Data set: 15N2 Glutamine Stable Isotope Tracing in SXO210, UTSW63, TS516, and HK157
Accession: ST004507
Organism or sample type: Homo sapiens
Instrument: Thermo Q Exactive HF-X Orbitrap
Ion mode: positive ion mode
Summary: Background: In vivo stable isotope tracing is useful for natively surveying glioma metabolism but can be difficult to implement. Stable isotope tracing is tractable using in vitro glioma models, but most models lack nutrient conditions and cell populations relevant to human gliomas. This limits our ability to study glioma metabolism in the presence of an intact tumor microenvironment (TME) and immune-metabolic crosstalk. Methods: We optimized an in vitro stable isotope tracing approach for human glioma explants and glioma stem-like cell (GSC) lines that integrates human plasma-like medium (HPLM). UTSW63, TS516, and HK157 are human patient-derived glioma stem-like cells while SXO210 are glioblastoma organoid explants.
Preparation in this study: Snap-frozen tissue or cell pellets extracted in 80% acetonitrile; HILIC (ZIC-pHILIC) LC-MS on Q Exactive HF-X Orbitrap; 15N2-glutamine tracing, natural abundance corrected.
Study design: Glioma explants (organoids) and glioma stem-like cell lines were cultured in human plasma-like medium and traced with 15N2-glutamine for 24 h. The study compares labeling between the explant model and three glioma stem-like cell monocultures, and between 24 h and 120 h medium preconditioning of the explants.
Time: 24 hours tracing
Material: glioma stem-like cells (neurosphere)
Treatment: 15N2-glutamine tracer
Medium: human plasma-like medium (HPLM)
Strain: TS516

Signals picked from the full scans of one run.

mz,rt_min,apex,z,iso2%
224.849,5.26,7.0e4,-,-
156.101,5.26,7.0e4,-,-
94.040,5.26,6.9e4,-,-
134.032,5.26,5.3e4,-,-
128.107,5.26,5.2e4,-,-
287.153,5.26,4.5e4,-,-
117.066,5.26,3.7e4,-,-
251.123,5.26,3.5e4,-,-
109.101,5.26,3.1e4,-,-
212.068,5.26,2.9e4,-,-
272.061,5.28,1.2e5,-,-
477.168,5.28,1.2e5,-,-
288.034,5.28,1.1e5,-,-
95.024,5.28,8.3e4,-,-
287.144,5.28,7.2e4,-,-
112.896,5.28,4.0e4,-,-
304.008,5.28,3.6e4,-,-
425.136,5.28,2.9e4,-,-
322.076,5.28,2.6e4,-,-
310.016,5.28,2.6e4,-,-
354.064,5.30,2.6e4,-,-
286.150,5.32,4.0e5,-,-
337.145,5.32,2.1e5,-,-
74.097,5.32,1.1e5,-,-
332.081,5.32,4.3e4,-,-
212.032,5.32,3.6e4,-,-
290.883,5.32,3.2e4,-,-
80.948,5.34,1.3e5,-,-
213.122,5.34,6.5e4,-,-
353.119,5.34,4.9e4,-,-
236.072,5.34,2.8e4,-,-
315.163,5.36,7.5e4,-,-
168.945,5.36,5.6e4,-,-
260.906,5.36,4.1e4,-,-
81.988,5.36,2.7e4,-,-
158.130,5.36,2.7e4,-,-
146.925,5.38,7.3e4,-,-
312.981,5.38,2.8e4,-,-
125.107,5.40,1.2e5,-,-
165.086,5.40,1.1e5,-,-
164.091,5.40,5.9e4,-,-
178.873,5.40,3.3e4,-,-
130.122,5.40,3.0e4,-,-
136.112,5.40,2.7e4,-,-
316.079,5.40,2.6e4,-,-
87.044,5.42,3.0e5,-,-
134.081,5.42,4.5e4,-,-
244.932,5.42,3.1e4,-,-
184.144,5.44,4.4e5,1,-
76.075,5.44,5.8e4,-,-
158.153,5.46,3.3e5,-,-
127.072,5.46,1.1e5,-,-
129.065,5.46,9.0e4,-,-
224.849,5.46,5.9e4,-,-
146.081,5.46,4.4e4,-,-
372.828,5.46,3.5e4,-,-
252.170,5.46,3.1e4,-,-
170.124,5.47,5.3e4,-,-
102.034,5.47,3.2e4,-,-
237.115,5.47,3.0e4,-,-
78.955,5.49,4.8e5,-,-
134.026,5.49,2.0e5,-,-
157.108,5.49,1.4e5,-,-
88.021,5.49,1.2e5,-,-
166.125,5.49,1.1e5,-,-
266.015,5.49,8.9e4,-,-
262.164,5.49,6.2e4,-,-
331.987,5.49,3.9e4,-,-
347.961,5.49,3.5e4,-,-
166.073,5.49,3.0e4,-,-
241.997,5.51,1.5e5,-,-
413.083,5.51,6.7e4,-,-
286.035,5.51,4.6e4,-,-
250.042,5.51,4.5e4,-,-
292.052,5.51,4.3e4,-,-
234.917,5.51,4.1e4,-,-
281.989,5.51,4.0e4,-,-
311.000,5.51,3.9e4,-,-
159.157,5.51,3.7e4,-,-
139.111,5.51,3.6e4,-,-
98.975,5.51,3.1e4,-,-
170.135,5.51,3.0e4,-,-
106.086,5.53,2.6e5,-,-
131.049,5.53,1.7e5,-,-
107.049,5.53,1.7e5,-,-
104.057,5.53,1.0e5,-,-
149.059,5.53,9.4e4,-,-
308.026,5.53,6.8e4,-,-
411.182,5.53,5.0e4,-,-
369.120,5.53,5.0e4,-,-
295.027,5.53,4.1e4,-,-
182.031,5.53,4.0e4,-,-
247.003,5.53,3.6e4,-,-
350.993,5.53,3.0e4,-,-
171.125,5.55,4.8e4,-,-
93.070,5.55,4.6e4,-,-
126.055,5.55,3.7e4,-,-
184.062,5.55,2.9e4,-,-
225.042,5.55,2.8e4,-,-
94.045,5.57,5.1e4,-,-
456.124,5.59,1.4e5,-,-
295.102,5.59,1.2e5,-,-
248.058,5.59,9.8e4,-,-
123.079,5.59,7.3e4,-,-
199.998,5.59,4.6e4,-,-
184.919,5.61,1.0e5,-,-
118.078,5.63,2.7e5,-,-
132.130,5.63,1.9e5,-,-
118.082,5.63,1.8e5,-,-
269.087,5.63,1.8e5,-,-
328.040,5.63,1.5e5,-,-
136.021,5.63,1.1e5,-,-
192.110,5.63,6.7e4,-,-
97.039,5.63,6.4e4,-,-
77.578,5.63,6.1e4,-,-
102.055,5.63,5.8e4,-,-
128.070,5.63,5.0e4,-,-
89.480,5.63,4.5e4,-,-
226.104,5.65,2.6e5,-,-
177.134,5.65,2.5e5,-,-
115.123,5.65,2.5e5,-,-
144.101,5.65,1.9e5,-,-
128.143,5.65,1.6e5,-,-
273.120,5.65,1.5e5,-,-
242.078,5.65,1.3e5,-,-
300.859,5.65,9.8e4,-,-
481.209,5.65,7.7e4,-,-
172.152,5.65,6.4e4,-,-
385.152,5.65,6.3e4,-,-
202.969,5.65,6.3e4,-,-
77.624,5.65,5.3e4,-,-
76.039,5.65,5.0e4,-,-
257.146,5.67,4.6e5,-,-
176.065,5.67,4.4e5,-,-
312.067,5.67,3.0e5,-,-
87.099,5.67,2.7e5,-,-
224.846,5.67,2.6e5,-,-
204.138,5.67,1.4e5,-,-
205.120,5.67,1.4e5,-,-
313.142,5.67,1.2e5,-,-
117.102,5.67,8.9e4,-,-
170.133,5.67,8.7e4,-,-
232.031,5.67,8.4e4,-,-
86.111,5.67,8.0e4,-,-
287.206,5.67,8.0e4,-,-
306.857,5.67,7.2e4,-,-
448.116,5.67,7.0e4,-,-
86.081,5.67,6.4e4,-,-
174.038,5.67,6.3e4,-,-
170.169,5.67,6.2e4,-,-
109.076,5.67,6.1e4,-,-
117.750,5.67,5.9e4,-,-
236.072,5.67,5.2e4,-,-
262.110,5.67,4.3e4,-,-
77.567,5.67,4.2e4,-,-
143.117,5.69,2.3e5,-,-
176.875,5.69,1.8e5,-,-
224.848,5.69,1.7e5,-,-
192.039,5.69,1.7e5,-,-
252.047,5.69,5.9e4,-,-
280.054,5.71,3.4e5,-,-
258.073,5.71,2.2e5,-,-
202.107,5.71,2.2e5,-,-
105.042,5.71,9.2e4,-,-
264.081,5.73,3.4e5,-,-
153.063,5.73,1.9e5,-,-
382.043,5.73,8.5e4,-,-
296.028,5.73,6.2e4,-,-
198.159,5.73,4.8e4,-,-
162.899,5.74,1.4e5,-,-
200.893,5.74,9.1e4,-,-
267.076,5.74,6.1e4,-,-
393.172,5.74,5.5e4,-,-
227.084,5.74,4.9e4,-,-
245.095,5.76,1.2e5,-,-
250.891,5.76,8.9e4,-,-
112.095,5.76,4.5e4,-,-
178.873,5.76,4.0e4,-,-
372.829,5.76,3.3e4,-,-
124.039,5.76,3.1e4,-,-
266.865,5.78,9.4e4,-,-
262.977,5.78,4.7e4,-,-
261.909,5.78,2.6e4,-,-
351.842,5.80,3.3e4,-,-
192.003,5.80,3.2e4,-,-
285.870,5.80,3.2e4,-,-
163.933,5.82,5.6e4,-,-
170.133,5.82,4.3e4,-,-
354.874,5.82,3.1e4,-,-
148.096,5.82,2.6e4,-,-
153.063,5.84,1.5e5,-,-
164.091,5.84,7.3e4,-,-
132.105,5.84,5.2e4,-,-
269.098,5.84,4.9e4,-,-
245.935,5.84,3.3e4,-,-
187.057,5.86,4.4e4,-,-
335.027,5.86,4.1e4,-,-
170.088,5.86,2.7e4,-,-
131.162,5.86,2.6e4,-,-
133.105,5.88,3.1e5,-,-
